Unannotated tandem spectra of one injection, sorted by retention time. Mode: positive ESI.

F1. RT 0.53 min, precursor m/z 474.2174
+++ 33-100%: 86.097; 132.101
++ 8-33%: 129.101; 163.039; 274.091
+ 0-8%: 133.058; 133.103; 226.074; 238.067; 240.111

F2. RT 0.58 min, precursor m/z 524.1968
+++ 33-100%: 136.075; 165.055; 182.081
++ 8-33%: 123.044; 137.077; 147.042; 166.059; 183.083
+ 0-8%: 116.070; 119.049

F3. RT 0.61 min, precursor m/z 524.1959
+++ 33-100%: 136.075; 165.055; 182.081
++ 8-33%: 119.047; 123.043; 137.076; 147.043; 166.057; 183.087
+ 0-8%: 115.044

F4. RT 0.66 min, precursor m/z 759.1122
+++ 33-100%: 622.028
++ 8-33%: 121.065; 138.091; 623.030
+ 0-8%: 122.067; 540.004; 624.034

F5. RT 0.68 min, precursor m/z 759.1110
+++ 33-100%: 121.064; 622.028
++ 8-33%: 138.090; 623.031
+ 0-8%: 540.010; 624.029

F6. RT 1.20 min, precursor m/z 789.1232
+++ 33-100%: 151.075; 622.027
++ 8-33%: 168.101; 623.030
+ 0-8%: 152.079; 540.006

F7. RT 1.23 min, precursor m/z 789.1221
+++ 33-100%: 151.075; 622.028
++ 8-33%: 168.102; 623.030
+ 0-8%: 152.078; 169.104; 540.004

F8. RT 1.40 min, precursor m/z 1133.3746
+++ 33-100%: 152.056; 284.098
++ 8-33%: 285.100; 567.190
+ 0-8%: 153.059; 568.194

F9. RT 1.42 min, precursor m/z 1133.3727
+++ 33-100%: 152.057; 284.099
++ 8-33%: 285.100; 567.188
+ 0-8%: 153.060; 568.194

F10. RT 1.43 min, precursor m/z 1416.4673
+++ 33-100%: 152.056; 284.098; 567.189
++ 8-33%: 285.101; 568.192
+ 0-8%: 153.056

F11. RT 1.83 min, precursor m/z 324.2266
+++ 33-100%: 137.060; 236.127
++ 8-33%: 82.062; 100.076; 109.027; 144.014; 179.069; 237.130; 242.126; 308.202

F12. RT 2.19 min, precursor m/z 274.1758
+++ 33-100%: 112.050
++ 8-33%: 86.098; 95.025; 97.028; 113.056
+ 0-8%: 86.958; 111.964; 137.028; 159.087; 166.064

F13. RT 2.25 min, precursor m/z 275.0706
+++ 33-100%: 112.050
++ 8-33%: 95.024; 97.029
+ 0-8%: 94.039; 113.050

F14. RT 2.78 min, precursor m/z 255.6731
+++ 33-100%: 110.071; 156.076
++ 8-33%: 84.082; 93.045; 95.059; 111.076; 251.154
+ 0-8%: 86.098; 157.077; 209.171

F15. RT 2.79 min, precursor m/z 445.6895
+++ 33-100%: 102.055; 130.085; 141.067; 147.113; 226.156; 244.165; 355.193
++ 8-33%: 129.103; 187.072; 245.167

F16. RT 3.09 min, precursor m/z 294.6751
+++ 33-100%: 112.051; 135.030; 152.056
++ 8-33%: 95.026; 95.064; 97.027; 117.074; 153.045; 161.095; 175.121

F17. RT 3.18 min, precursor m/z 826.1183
+++ 33-100%: 188.071; 622.029
++ 8-33%: 205.097; 623.031
+ 0-8%: 189.074

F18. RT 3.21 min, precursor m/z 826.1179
+++ 33-100%: 188.071; 622.029
++ 8-33%: 205.097; 623.032
+ 0-8%: 189.073

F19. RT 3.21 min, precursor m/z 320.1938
+++ 33-100%: 110.071
++ 8-33%: 83.063; 101.074; 111.074; 112.087; 129.102; 181.061; 188.072; 221.102; 248.108

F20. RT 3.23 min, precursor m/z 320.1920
+++ 33-100%: 110.071; 129.101
++ 8-33%: 84.081; 112.088; 146.060; 155.094; 164.115; 188.073; 209.136; 220.106

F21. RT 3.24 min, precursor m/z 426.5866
+++ 33-100%: 110.070; 129.101
++ 8-33%: 166.060; 181.064; 186.122; 188.070; 220.108; 266.117; 359.233; 360.873

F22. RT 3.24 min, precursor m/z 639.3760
+++ 33-100%: 639.375
++ 8-33%: 110.070; 171.148; 188.070; 336.200; 531.799; 540.313; 604.355; 630.860; 631.367

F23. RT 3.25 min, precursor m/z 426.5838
+++ 33-100%: 110.070
++ 8-33%: 112.084; 129.101; 155.091; 171.147; 220.107; 226.079; 249.095; 266.118; 342.222

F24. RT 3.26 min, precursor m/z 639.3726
+++ 33-100%: 110.070; 639.371
++ 8-33%: 188.066; 336.197; 531.793; 540.308; 603.852; 604.360; 630.856; 631.360

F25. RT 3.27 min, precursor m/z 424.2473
+++ 33-100%: 110.070
++ 8-33%: 111.075; 112.084; 129.100; 146.064; 155.091; 186.119; 188.071; 237.137; 266.120

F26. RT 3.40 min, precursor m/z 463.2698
+++ 33-100%: 129.102; 427.749; 454.757; 463.268
++ 8-33%: 112.086; 226.077; 359.241; 371.208; 419.240; 428.251

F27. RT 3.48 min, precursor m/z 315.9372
+++ 33-100%: 110.071; 150.077; 152.056; 203.101
++ 8-33%: 84.083; 97.030; 110.039; 112.088; 129.100; 135.030

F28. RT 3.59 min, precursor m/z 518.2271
+++ 33-100%: 185.075; 213.069
++ 8-33%: 129.101; 169.133; 207.097; 214.071; 298.173; 312.135; 413.185; 518.223

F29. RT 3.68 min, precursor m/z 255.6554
+++ 33-100%: 110.071; 156.077
++ 8-33%: 111.074; 129.101
+ 0-8%: 112.084; 157.081; 164.117; 166.062; 237.133

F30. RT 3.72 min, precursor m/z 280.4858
+++ 33-100%: 84.083; 129.102; 130.085; 136.075
++ 8-33%: 91.055; 113.070; 120.080; 130.107; 226.116; 259.166

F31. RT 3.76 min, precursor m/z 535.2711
+++ 33-100%: 129.101; 226.116
++ 8-33%: 84.081; 130.108; 147.110; 186.124; 209.088; 217.079; 244.125; 430.226

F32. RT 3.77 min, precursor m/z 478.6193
+++ 33-100%: 110.071; 129.102; 139.039; 171.064
++ 8-33%: 155.093; 157.097; 163.040; 166.061; 266.122; 471.785

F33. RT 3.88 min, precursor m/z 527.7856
+++ 33-100%: 86.097; 136.074; 157.101; 158.091; 175.117; 289.166; 298.168; 312.165; 387.194; 411.712

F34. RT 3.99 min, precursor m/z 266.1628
+++ 33-100%: 123.045; 222.113
++ 8-33%: 112.112; 165.055
+ 0-8%: 84.082; 124.047; 129.139; 137.059; 223.115

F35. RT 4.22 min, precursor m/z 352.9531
+++ 33-100%: 163.038
++ 8-33%: 117.034; 135.044; 145.028
+ 0-8%: 120.081; 121.086; 129.101; 136.076; 143.115; 164.042

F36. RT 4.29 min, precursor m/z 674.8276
+++ 33-100%: 136.075; 147.074; 163.039; 173.129; 205.118; 207.080; 275.142; 318.200
++ 8-33%: 130.048; 621.841

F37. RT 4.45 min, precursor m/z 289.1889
+++ 33-100%: 120.080; 129.101; 167.034
++ 8-33%: 83.062; 84.083; 86.099; 103.051; 201.124; 228.132; 233.166

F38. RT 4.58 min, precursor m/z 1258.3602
+++ 33-100%: 147.044; 167.034; 293.101; 308.090; 335.075; 459.128
++ 8-33%: 179.048; 189.034; 294.104; 1258.359

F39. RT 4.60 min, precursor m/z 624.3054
+++ 33-100%: 622.029
++ 8-33%: 136.075; 272.125; 540.006
+ 0-8%: 244.128; 249.159; 393.970; 413.974; 477.989; 558.016

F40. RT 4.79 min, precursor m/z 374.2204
+++ 33-100%: 120.080
++ 8-33%: 84.082; 129.101; 166.084; 169.132; 181.131; 186.122; 197.127; 269.158; 287.168

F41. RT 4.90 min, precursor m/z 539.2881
+++ 33-100%: 136.075
++ 8-33%: 86.097; 119.048; 129.100; 137.078; 189.122; 197.103; 249.158; 317.067
+ 0-8%: 147.044

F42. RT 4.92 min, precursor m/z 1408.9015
+++ 33-100%: 317.065; 933.265
++ 8-33%: 318.069; 479.117; 771.210; 772.214; 934.268; 935.269
+ 0-8%: 480.121; 773.216

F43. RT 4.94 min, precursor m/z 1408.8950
+++ 33-100%: 317.064; 933.260
++ 8-33%: 318.067; 479.115; 771.206; 772.210; 934.261; 935.264
+ 0-8%: 480.117; 773.213

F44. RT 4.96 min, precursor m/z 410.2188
+++ 33-100%: 120.080; 129.100; 136.076; 141.101; 231.110
++ 8-33%: 103.057; 110.071; 137.077; 254.158; 387.263

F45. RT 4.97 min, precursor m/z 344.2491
+++ 33-100%: 86.096; 185.162
++ 8-33%: 87.100; 132.099; 186.165; 213.157; 231.167
+ 0-8%: 100.075; 120.077; 121.083

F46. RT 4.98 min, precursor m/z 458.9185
+++ 33-100%: 86.095; 110.070; 120.078; 129.100; 187.105; 207.109; 251.148; 266.157; 294.175
++ 8-33%: 84.078

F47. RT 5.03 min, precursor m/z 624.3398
+++ 33-100%: 622.027
++ 8-33%: 136.075; 540.005
+ 0-8%: 189.122; 249.158; 393.970; 399.216; 475.994; 477.987; 558.015

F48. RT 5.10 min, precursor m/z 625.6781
+++ 33-100%: 120.080; 622.027; 623.031
++ 8-33%: 129.103; 136.075; 191.117; 233.128; 261.122; 541.010; 624.032

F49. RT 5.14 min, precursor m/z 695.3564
+++ 33-100%: 129.102; 147.077; 183.150; 230.078; 326.172; 580.822
++ 8-33%: 185.056; 246.144; 327.131; 581.323

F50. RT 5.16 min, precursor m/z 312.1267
+++ 33-100%: 117.035; 145.031; 177.056
++ 8-33%: 146.032; 149.061
+ 0-8%: 89.040; 134.037; 178.059

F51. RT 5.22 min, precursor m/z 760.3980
+++ 33-100%: 136.074; 147.043; 201.122; 249.038; 293.100
++ 8-33%: 183.112; 229.118; 446.730; 448.215; 760.403

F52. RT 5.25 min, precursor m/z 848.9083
+++ 33-100%: 215.137; 243.132; 294.177; 848.906
++ 8-33%: 129.102; 216.095; 524.192; 654.337; 669.872; 840.391

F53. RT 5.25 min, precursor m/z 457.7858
+++ 33-100%: 120.079; 129.101; 147.110; 211.142
++ 8-33%: 147.042; 159.084; 171.114; 199.181; 278.156; 311.208

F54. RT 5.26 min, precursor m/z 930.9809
+++ 33-100%: 317.063
++ 8-33%: 318.065; 479.113; 616.323; 771.205; 930.979
+ 0-8%: 212.101; 299.132; 617.321; 772.207

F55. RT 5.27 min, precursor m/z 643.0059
+++ 33-100%: 197.126; 472.284
++ 8-33%: 129.100; 159.075; 169.131; 171.111; 187.070; 254.155; 288.116; 473.286

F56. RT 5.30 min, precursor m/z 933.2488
+++ 33-100%: 317.060
++ 8-33%: 318.063; 479.109; 771.199; 933.248
+ 0-8%: 480.114; 616.317; 772.205; 930.969; 931.475

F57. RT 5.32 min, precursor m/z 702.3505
+++ 33-100%: 129.100; 147.072; 183.146; 230.073; 326.164; 327.122
++ 8-33%: 130.047; 185.051; 587.818; 588.313

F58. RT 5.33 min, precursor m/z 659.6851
+++ 33-100%: 120.078; 129.100; 141.100; 169.093; 169.130; 183.146; 197.124; 211.141; 262.116; 430.199

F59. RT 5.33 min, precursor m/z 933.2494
+++ 33-100%: 317.060
++ 8-33%: 318.063; 479.108; 771.198; 933.246
+ 0-8%: 480.113; 772.200; 931.472

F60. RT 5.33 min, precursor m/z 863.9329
+++ 33-100%: 855.418; 863.928
++ 8-33%: 129.099; 136.074; 212.099; 229.150; 317.067; 343.143; 471.210; 570.277

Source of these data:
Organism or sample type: Solanum tuberosum
Acquired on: maXis Impact
Preparation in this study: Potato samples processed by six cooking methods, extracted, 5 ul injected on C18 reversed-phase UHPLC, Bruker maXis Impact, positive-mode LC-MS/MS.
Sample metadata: strain: All Blue; treatment: Baked; material: potato tuber; flesh color: Purple; method: C18 reversed-phase, positive polarity, maXis Impact
Title: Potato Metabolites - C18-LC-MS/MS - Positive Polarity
